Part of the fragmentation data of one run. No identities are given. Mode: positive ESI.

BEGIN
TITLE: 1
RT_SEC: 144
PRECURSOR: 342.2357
peak 70.068 17
peak 98.062 4
peak 140.138 5
peak 150.065 4
peak 183.147 8
peak 188.018 4
peak 189.077 4
peak 229.151 100
peak 230.157 16
peak 303.115 5
END

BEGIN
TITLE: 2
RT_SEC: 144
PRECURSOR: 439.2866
peak 98.062 11
peak 116.072 16
peak 183.146 37
peak 184.152 13
peak 211.143 100
peak 212.147 14
peak 213.118 9
peak 229.153 63
peak 230.165 10
peak 326.203 37
END

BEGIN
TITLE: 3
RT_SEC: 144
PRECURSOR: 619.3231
peak 120.079 18
peak 147.109 18
peak 217.130 32
peak 226.158 14
peak 229.099 28
peak 230.111 15
peak 244.162 100
peak 376.167 30
peak 391.229 15
peak 619.325 33
END

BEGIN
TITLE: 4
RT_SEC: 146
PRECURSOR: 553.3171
peak 167.083 12
peak 183.147 33
peak 184.106 12
peak 211.143 23
peak 212.104 45
peak 229.153 100
peak 309.145 20
peak 325.191 23
peak 343.205 12
peak 441.253 14
END

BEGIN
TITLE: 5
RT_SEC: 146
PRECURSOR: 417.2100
peak 120.084 11
peak 127.087 21
peak 155.081 100
peak 205.127 9
peak 216.126 9
peak 217.131 20
peak 244.160 24
peak 268.048 9
peak 302.150 12
peak 391.232 10
END

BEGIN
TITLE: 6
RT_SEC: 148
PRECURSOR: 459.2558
peak 120.080 10
peak 126.047 10
peak 169.136 28
peak 197.135 12
peak 229.149 11
peak 263.139 100
peak 264.142 20
peak 315.145 11
peak 360.189 73
peak 361.188 13
END

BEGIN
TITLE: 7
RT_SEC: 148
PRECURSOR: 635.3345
peak 213.082 16
peak 217.123 56
peak 229.152 15
peak 245.127 12
peak 259.078 14
peak 277.079 22
peak 314.170 100
peak 393.183 13
peak 419.227 20
peak 443.202 14
END

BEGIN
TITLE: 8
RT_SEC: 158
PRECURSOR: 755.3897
peak 167.081 17
peak 184.112 17
peak 212.105 100
peak 213.105 19
peak 229.155 99
peak 326.170 20
peak 343.193 28
peak 423.225 22
peak 440.248 49
peak 441.248 18
END

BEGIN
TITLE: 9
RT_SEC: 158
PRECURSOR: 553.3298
peak 200.132 9
peak 211.143 9
peak 228.138 7
peak 229.152 41
peak 230.161 7
peak 267.130 9
peak 326.205 100
peak 327.211 13
peak 344.178 16
peak 439.280 20
END

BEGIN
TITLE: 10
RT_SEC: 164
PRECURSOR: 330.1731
peak 70.067 43
peak 120.082 36
peak 137.069 28
peak 141.100 40
peak 152.090 31
peak 169.096 100
peak 217.135 74
peak 245.129 44
peak 270.156 35
peak 298.151 76
END

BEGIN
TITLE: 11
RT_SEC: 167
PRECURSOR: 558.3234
peak 152.046 8
peak 167.140 8
peak 171.144 8
peak 211.141 12
peak 252.112 9
peak 257.141 8
peak 263.141 96
peak 264.146 18
peak 360.189 100
peak 361.201 16
END

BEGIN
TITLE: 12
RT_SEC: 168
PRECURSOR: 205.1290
peak 130.065 14
peak 146.055 8
peak 159.067 100
peak 160.067 8
peak 162.053 41
peak 172.079 25
peak 173.068 8
peak 175.060 21
peak 176.066 16
peak 186.083 8
END

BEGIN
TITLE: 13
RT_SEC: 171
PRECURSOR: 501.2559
peak 155.082 19
peak 183.146 26
peak 213.084 14
peak 217.129 12
peak 229.095 14
peak 230.111 100
peak 245.127 23
peak 261.116 13
peak 318.145 13
peak 337.219 32
END

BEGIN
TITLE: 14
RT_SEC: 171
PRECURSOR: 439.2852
peak 98.062 12
peak 172.079 10
peak 183.151 39
peak 195.110 19
peak 211.146 26
peak 212.144 21
peak 229.152 74
peak 255.131 9
peak 326.208 100
peak 327.208 23
END

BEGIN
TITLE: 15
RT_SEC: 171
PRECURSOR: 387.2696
peak 111.084 8
peak 116.070 9
peak 129.100 7
peak 169.173 7
peak 178.118 49
peak 202.124 20
peak 205.130 100
peak 206.134 23
peak 308.062 8
peak 318.202 7
END

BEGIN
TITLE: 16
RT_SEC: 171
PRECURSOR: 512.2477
peak 136.076 50
peak 217.134 100
peak 230.117 22
peak 245.127 30
peak 261.125 33
peak 288.134 21
peak 319.157 17
peak 359.204 28
peak 387.202 17
peak 502.269 25
END

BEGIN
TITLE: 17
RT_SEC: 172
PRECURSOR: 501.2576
peak 155.082 30
peak 183.148 29
peak 213.085 44
peak 229.098 30
peak 230.112 100
peak 233.124 41
peak 252.136 29
peak 261.124 32
peak 337.224 34
peak 365.215 28
END

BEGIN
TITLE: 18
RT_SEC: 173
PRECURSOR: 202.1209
peak 68.025 5
peak 130.060 4
peak 157.094 5
peak 158.055 5
peak 159.066 100
peak 160.071 33
peak 185.084 4
peak 186.085 7
peak 191.098 5
peak 202.121 54
END

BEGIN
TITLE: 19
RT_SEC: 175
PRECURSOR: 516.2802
peak 136.075 14
peak 212.143 13
peak 260.155 12
peak 309.148 14
peak 338.657 14
peak 352.377 14
peak 394.195 14
peak 409.154 13
peak 475.728 15
peak 516.286 100
END

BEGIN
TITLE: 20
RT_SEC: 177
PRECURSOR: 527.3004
peak 127.089 16
peak 155.080 13
peak 175.119 5
peak 213.147 6
peak 229.153 100
peak 245.128 6
peak 284.153 8
peak 304.170 6
peak 347.130 6
peak 422.161 6
END

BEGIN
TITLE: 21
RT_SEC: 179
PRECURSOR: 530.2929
peak 120.073 10
peak 127.086 20
peak 155.083 16
peak 229.155 100
peak 230.152 13
peak 251.166 11
peak 284.131 12
peak 302.143 17
peak 351.695 12
peak 400.184 10
END

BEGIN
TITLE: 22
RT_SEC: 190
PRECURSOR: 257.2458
peak 144.043 26
peak 146.060 45
peak 147.075 27
peak 158.064 60
peak 159.066 91
peak 175.065 100
peak 184.070 42
peak 189.067 27
peak 198.092 50
peak 242.153 34
END

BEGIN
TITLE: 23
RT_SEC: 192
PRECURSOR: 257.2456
peak 120.045 26
peak 130.064 27
peak 156.073 23
peak 159.070 67
peak 160.064 28
peak 175.062 100
peak 186.076 40
peak 188.066 31
peak 198.095 37
peak 242.146 25
END

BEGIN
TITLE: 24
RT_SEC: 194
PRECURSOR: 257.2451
peak 118.070 22
peak 159.068 81
peak 162.056 65
peak 172.076 21
peak 175.063 100
peak 184.079 21
peak 186.083 26
peak 188.068 35
peak 198.101 19
peak 200.949 25
END

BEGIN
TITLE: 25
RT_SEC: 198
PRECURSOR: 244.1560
peak 147.073 24
peak 158.066 23
peak 159.069 100
peak 172.075 38
peak 173.084 54
peak 174.049 28
peak 175.059 65
peak 176.074 23
peak 188.070 26
peak 242.158 42
END

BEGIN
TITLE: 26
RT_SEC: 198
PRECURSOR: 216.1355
peak 92.059 7
peak 130.063 13
peak 131.069 13
peak 158.059 10
peak 159.068 86
peak 160.072 22
peak 172.078 21
peak 173.999 8
peak 174.976 10
peak 216.137 100
END

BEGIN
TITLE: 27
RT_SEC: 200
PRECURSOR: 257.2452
peak 146.057 22
peak 147.065 42
peak 158.051 21
peak 159.068 100
peak 162.055 20
peak 170.960 15
peak 175.062 98
peak 186.092 32
peak 188.073 25
peak 198.088 36
END

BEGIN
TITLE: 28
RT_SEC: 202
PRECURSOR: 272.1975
peak 93.071 5
peak 155.143 4
peak 159.065 21
peak 160.064 6
peak 172.071 6
peak 184.074 13
peak 200.074 6
peak 239.940 5
peak 270.181 41
peak 272.200 100
END

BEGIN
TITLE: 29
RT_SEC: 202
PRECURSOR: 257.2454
peak 146.063 15
peak 147.068 19
peak 158.057 12
peak 159.065 95
peak 175.063 100
peak 186.065 22
peak 188.079 16
peak 198.086 17
peak 200.103 14
peak 234.940 14
END

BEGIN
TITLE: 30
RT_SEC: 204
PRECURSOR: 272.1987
peak 159.066 56
peak 160.071 18
peak 168.081 12
peak 172.075 39
peak 173.086 12
peak 184.073 15
peak 185.090 12
peak 186.087 20
peak 270.187 53
peak 272.200 100
END

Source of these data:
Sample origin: Pseudomonas aeruginosa
Instrument: microTOF LC
Preparation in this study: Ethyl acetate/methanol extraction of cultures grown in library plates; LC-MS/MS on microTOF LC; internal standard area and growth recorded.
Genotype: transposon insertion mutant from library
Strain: PA14
Extract: ethyl acetate/methanol
Study: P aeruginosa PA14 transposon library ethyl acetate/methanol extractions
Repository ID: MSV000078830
